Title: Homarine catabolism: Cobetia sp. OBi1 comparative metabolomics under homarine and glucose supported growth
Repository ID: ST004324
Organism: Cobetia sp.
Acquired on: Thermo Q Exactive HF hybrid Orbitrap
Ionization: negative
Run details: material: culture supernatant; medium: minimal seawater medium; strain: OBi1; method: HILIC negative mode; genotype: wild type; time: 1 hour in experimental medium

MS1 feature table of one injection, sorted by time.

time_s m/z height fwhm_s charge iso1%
744 206.163 5.7e4 13 - -
745 375.132 4.3e5 14 - -
745 590.246 7.2e4 10 - -
745 124.018 5.8e4 8 - -
746 416.146 4.7e5 11 - -
746 89.023 1.1e5 48 - -
746 389.127 9.0e4 13 - -
746 375.120 8.1e4 13 - -
746 123.901 5.4e4 7 - -
746 99.008 5.4e4 12 - -
748 351.144 7.1e4 11 - -
748 185.010 6.5e4 9 - -
749 71.013 8.9e4 45 - -
751 122.035 3.1e5 13 - -
752 120.019 1.5e5 4 - -
752 115.003 1.3e5 19 - -
752 156.056 1.2e5 37 - -
752 239.105 1.0e5 7 - -
752 61.009 8.0e4 19 - -
753 228.051 6.3e4 20 - -
753 151.051 6.1e4 11 - -
753 117.045 5.2e4 9 - -
754 133.013 4.4e5 16 - -
755 157.011 1.2e5 8 - -
755 139.975 5.9e4 14 - -
756 135.056 1.6e5 8 - -
756 222.915 9.4e4 60 - -
756 243.100 8.2e4 12 - -
756 215.002 8.0e4 15 - -
756 61.027 7.6e4 16 - -
756 135.019 6.9e4 16 - -
756 358.882 5.7e4 8 - -
758 160.062 7.4e4 9 - -
758 95.060 6.1e4 9 - -
758 179.057 5.9e4 7 - -
759 96.969 1.6e5 62 - -
759 122.967 1.1e5 16 - -
760 188.939 5.2e4 8 - -
761 183.067 1.3e5 62 - -
761 174.078 8.1e4 18 - -
761 112.039 7.6e4 40 - -
761 272.884 6.9e4 21 - -
761 95.975 5.8e4 17 - -
762 177.078 2.2e5 9 - -
762 72.992 1.5e5 6 - -
762 61.036 8.9e4 30 - -
762 234.933 7.2e4 15 - -
762 158.072 6.9e4 19 - -
763 152.986 1.7e5 18 - -
764 181.014 2.5e5 14 - -
764 157.011 1.7e5 13 - -
764 283.630 7.9e4 12 - -
765 166.062 1.3e5 12 - -
765 198.954 1.2e5 26 - -
765 166.957 9.8e4 32 - -
765 93.019 8.0e4 11 - -
765 204.913 5.2e4 8 - -
766 162.067 4.1e5 4 - -
766 186.078 3.9e5 5 - -
766 99.019 3.3e5 9 - -
766 90.009 3.2e5 7 - -
766 65.997 2.9e5 8 - -
766 144.056 2.8e5 4 - -
766 121.040 2.8e5 4 - -
766 160.051 2.6e5 12 - -
766 190.073 2.4e5 5 - -
766 161.046 2.4e5 5 - -
766 165.078 1.5e5 20 - -
766 200.094 1.4e5 47 - -
766 150.030 1.3e5 15 - -
766 191.057 1.3e5 12 - -
766 139.051 1.1e5 26 - -
766 196.063 8.0e4 16 - -
766 178.062 8.0e4 13 - -
767 180.958 9.0e4 63 - -
767 112.985 7.1e4 16 - -
767 208.025 6.0e4 8 - -
768 216.981 8.9e4 24 - -
768 110.024 7.4e4 22 - -
770 137.024 9.2e4 15 - -
770 228.932 8.6e4 24 - -
770 82.960 7.2e4 30 - -
772 101.035 7.3e4 44 - -
772 115.014 5.6e4 8 - -
773 61.001 3.1e5 20 - -
773 184.938 8.0e4 20 - -
773 135.035 6.0e4 14 - -
773 123.008 5.7e4 10 - -
774 66.009 4.8e5 6 - -
774 107.043 4.8e5 5 - -
774 107.024 3.9e5 5 - -
774 146.035 1.6e5 21 - -
774 123.019 1.4e5 44 - -
774 120.019 1.4e5 8 - -
774 151.062 1.1e5 18 - -
774 138.030 9.3e4 20 - -
774 276.932 6.1e4 8 - -
775 320.896 8.7e4 29 - -
776 121.044 9.3e4 57 - -
776 143.071 6.5e4 7 - -
